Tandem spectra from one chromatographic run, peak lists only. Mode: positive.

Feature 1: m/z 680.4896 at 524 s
147.118 [3]
251.046 [8]
307.108 [3]
327.076 [24]
328.084 [4]
383.140 [33]
384.143 [6]
385.148 [3]
439.203 [32]
440.207 [9]
495.264 [19]
496.267 [5]
607.394 [9]
608.398 [3]
663.453 [100]
664.457 [32]
665.461 [9]
666.467 [3]

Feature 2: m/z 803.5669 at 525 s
112.085 [28]
141.114 [100]
142.117 [9]
143.099 [6]
149.138 [7]
186.117 [6]
338.227 [7]
383.134 [9]
439.203 [6]
495.262 [7]
552.328 [7]
555.805 [8]
663.457 [8]
733.507 [16]
734.514 [9]
735.521 [7]
800.235 [7]
803.559 [30]

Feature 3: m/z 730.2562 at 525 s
135.118 [7]
156.143 [7]
255.088 [8]
269.222 [7]
309.273 [10]
338.117 [7]
551.336 [7]
642.418 [7]
650.156 [10]
660.431 [7]
685.434 [99]
686.436 [100]
687.444 [47]
688.436 [11]
712.624 [7]
727.569 [9]
728.485 [7]
728.576 [9]

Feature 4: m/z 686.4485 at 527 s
222.095 [8]
241.070 [7]
337.091 [6]
400.957 [8]
431.086 [8]
431.272 [6]
459.259 [7]
465.385 [6]
566.582 [7]
610.389 [6]
666.461 [16]
669.558 [6]
683.418 [7]
683.495 [7]
684.506 [11]
684.595 [8]
684.633 [9]
686.438 [100]

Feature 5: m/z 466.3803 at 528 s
127.150 [100]
136.125 [48]
149.023 [50]
177.120 [55]
243.087 [50]
243.935 [52]
265.963 [52]
283.007 [48]
401.295 [48]
405.032 [50]
419.287 [55]
431.383 [50]
451.362 [48]
463.225 [50]

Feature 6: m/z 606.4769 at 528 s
115.076 [40]
115.112 [33]
117.089 [36]
173.154 [37]
175.133 [24]
231.193 [32]
233.177 [25]
269.721 [30]
272.195 [26]
289.235 [27]
298.742 [26]
385.804 [24]
485.372 [31]
555.702 [24]
597.956 [100]
598.452 [73]
598.965 [47]
600.433 [35]

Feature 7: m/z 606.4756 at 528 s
115.112 [9]
117.092 [5]
173.155 [15]
174.156 [5]
231.198 [4]
233.173 [6]
243.179 [4]
269.724 [6]
289.240 [4]
291.213 [5]
359.254 [6]
524.447 [4]
529.404 [4]
597.953 [28]
598.455 [25]
598.957 [13]
600.429 [12]
606.468 [100]

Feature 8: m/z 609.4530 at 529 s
115.113 [17]
117.091 [16]
173.154 [14]
231.194 [8]
251.183 [13]
270.229 [9]
301.215 [13]
464.371 [8]
597.955 [57]
598.457 [35]
598.957 [25]
599.463 [13]
600.429 [11]
600.926 [15]
606.466 [99]
606.968 [100]
607.472 [57]
609.447 [70]

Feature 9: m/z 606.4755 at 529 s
115.111 [6]
117.091 [6]
173.153 [11]
231.199 [2]
233.172 [4]
269.721 [6]
298.738 [4]
327.760 [2]
524.444 [3]
529.417 [2]
597.954 [22]
598.456 [20]
598.958 [7]
599.462 [4]
600.431 [6]
600.935 [5]
601.432 [3]
606.469 [100]

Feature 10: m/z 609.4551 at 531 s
115.112 [12]
117.091 [9]
173.153 [18]
231.195 [7]
233.172 [5]
269.719 [9]
272.198 [5]
529.408 [10]
597.953 [23]
598.456 [23]
598.959 [6]
599.461 [5]
600.434 [14]
600.935 [8]
606.469 [80]
606.969 [78]
607.472 [42]
609.448 [100]

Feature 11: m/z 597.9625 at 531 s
115.112 [18]
117.092 [15]
141.112 [29]
173.154 [100]
175.133 [25]
232.197 [15]
233.175 [44]
249.211 [18]
269.717 [33]
270.222 [18]
272.198 [23]
289.238 [33]
298.740 [22]
299.245 [20]
317.177 [16]
325.267 [16]
327.759 [17]
330.244 [16]

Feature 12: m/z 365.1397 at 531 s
141.113 [3]
201.021 [3]
365.136 [100]

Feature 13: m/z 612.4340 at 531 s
115.113 [13]
117.090 [5]
173.153 [11]
214.155 [9]
231.196 [6]
243.173 [7]
272.194 [4]
371.240 [4]
429.278 [5]
529.403 [4]
530.411 [6]
600.429 [13]
600.933 [12]
601.441 [7]
608.946 [88]
609.447 [100]
609.950 [55]
610.451 [33]

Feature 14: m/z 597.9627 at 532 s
115.113 [47]
117.091 [27]
173.153 [100]
174.156 [15]
175.135 [25]
185.133 [14]
214.155 [17]
231.196 [51]
233.174 [40]
243.175 [27]
269.720 [56]
270.223 [28]
272.197 [14]
289.234 [24]
298.740 [51]
301.218 [30]
328.264 [25]
330.238 [25]

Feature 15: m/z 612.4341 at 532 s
115.111 [5]
173.151 [6]
214.155 [6]
231.197 [6]
233.170 [4]
243.179 [5]
272.197 [7]
301.219 [6]
301.725 [5]
529.406 [5]
600.429 [10]
600.932 [8]
601.437 [5]
608.947 [73]
609.447 [100]
609.949 [64]
610.447 [30]
612.425 [38]

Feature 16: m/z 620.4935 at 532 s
115.112 [46]
135.115 [46]
231.198 [50]
233.169 [44]
234.175 [50]
249.212 [60]
251.169 [46]
252.892 [46]
364.811 [58]
443.835 [44]
473.850 [46]
576.864 [44]
600.923 [48]
611.776 [50]
611.962 [48]
612.471 [44]
617.437 [100]
618.465 [79]

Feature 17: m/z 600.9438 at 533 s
115.111 [49]
117.091 [20]
173.153 [100]
214.155 [21]
231.195 [44]
233.175 [30]
243.176 [45]
251.186 [19]
269.717 [35]
272.195 [19]
289.234 [47]
298.741 [31]
299.240 [34]
301.220 [31]
328.262 [20]
597.955 [92]
598.456 [88]
598.952 [40]

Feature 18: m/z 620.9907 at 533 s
115.079 [7]
117.092 [9]
214.156 [10]
227.203 [8]
231.191 [7]
257.080 [7]
289.228 [9]
291.216 [7]
504.299 [8]
537.349 [11]
609.434 [12]
612.484 [8]
613.485 [7]
615.466 [9]
617.524 [10]
618.462 [8]
619.405 [21]
620.985 [100]

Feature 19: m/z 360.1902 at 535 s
105.032 [26]
107.967 [11]
127.040 [7]
158.963 [6]
163.076 [100]
164.079 [11]
164.916 [6]
190.905 [6]
261.874 [6]
358.260 [6]
360.185 [5]

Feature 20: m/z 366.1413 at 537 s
106.088 [11]
117.071 [14]
129.986 [13]
243.098 [8]
293.215 [14]
303.129 [10]
323.145 [12]
343.189 [13]
364.302 [11]
366.139 [100]

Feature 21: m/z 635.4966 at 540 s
115.111 [7]
117.091 [4]
167.919 [4]
173.155 [9]
175.132 [4]
233.178 [5]
270.224 [5]
298.732 [4]
299.243 [4]
330.744 [4]
387.271 [6]
626.970 [11]
627.477 [5]
627.970 [7]
629.454 [6]
629.960 [4]
632.581 [7]
635.489 [100]

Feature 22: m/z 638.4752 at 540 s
115.112 [10]
117.089 [11]
173.153 [21]
233.183 [13]
241.203 [9]
261.205 [8]
282.101 [8]
298.734 [8]
414.829 [9]
561.397 [10]
626.978 [28]
627.480 [13]
629.960 [11]
635.489 [100]
635.598 [8]
635.989 [90]
636.492 [33]
638.470 [57]

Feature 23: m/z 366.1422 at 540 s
193.889 [13]
219.172 [14]
235.970 [14]
236.933 [14]
243.096 [13]
244.111 [12]
305.199 [18]
321.157 [13]
347.356 [17]
366.137 [100]

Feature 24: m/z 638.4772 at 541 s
115.112 [6]
117.091 [11]
173.154 [23]
175.131 [5]
214.155 [5]
231.192 [16]
243.176 [6]
269.717 [6]
357.288 [6]
626.974 [16]
627.480 [14]
627.984 [14]
628.481 [7]
629.448 [7]
629.955 [8]
635.486 [79]
635.992 [100]
636.492 [67]

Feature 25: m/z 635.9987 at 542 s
115.111 [9]
117.090 [8]
173.154 [16]
174.155 [3]
175.133 [4]
231.195 [6]
233.175 [5]
269.718 [5]
369.262 [3]
371.241 [3]
626.977 [20]
627.474 [12]
627.978 [4]
628.480 [6]
629.454 [6]
629.954 [4]
630.453 [5]
635.992 [100]

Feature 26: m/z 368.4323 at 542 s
205.123 [26]
214.966 [20]
302.240 [25]
366.142 [100]

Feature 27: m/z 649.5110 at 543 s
115.076 [7]
115.111 [8]
214.159 [8]
251.158 [7]
286.903 [7]
333.705 [7]
337.103 [9]
338.108 [9]
368.313 [7]
629.463 [8]
641.505 [8]
642.000 [13]
646.454 [33]
646.688 [8]
646.957 [9]
647.154 [7]
647.437 [9]
649.503 [100]

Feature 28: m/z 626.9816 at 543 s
115.112 [32]
117.091 [18]
173.153 [67]
174.155 [11]
175.131 [13]
214.152 [14]
231.197 [23]
233.176 [24]
243.175 [12]
269.720 [17]
270.223 [18]
272.201 [12]
289.236 [22]
298.739 [12]
327.759 [16]
328.263 [13]
386.304 [13]
626.974 [100]

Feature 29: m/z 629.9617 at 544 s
115.110 [58]
117.091 [29]
173.153 [100]
174.155 [24]
175.131 [27]
231.194 [32]
233.175 [30]
269.719 [61]
270.221 [36]
289.242 [23]
299.233 [22]
301.220 [39]
327.757 [22]
356.778 [23]
626.974 [97]
627.476 [98]
627.985 [89]
629.954 [37]

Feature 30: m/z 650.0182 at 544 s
99.082 [24]
115.111 [24]
231.188 [27]
307.754 [26]
350.777 [26]
405.320 [26]
448.307 [28]
488.759 [27]
516.878 [28]
629.603 [28]
640.985 [26]
641.484 [42]
645.943 [32]
646.455 [40]
646.904 [47]
646.961 [50]
647.449 [65]
648.433 [100]

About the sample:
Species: Homo sapiens
Mass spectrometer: maXis
Material: skin swab
Data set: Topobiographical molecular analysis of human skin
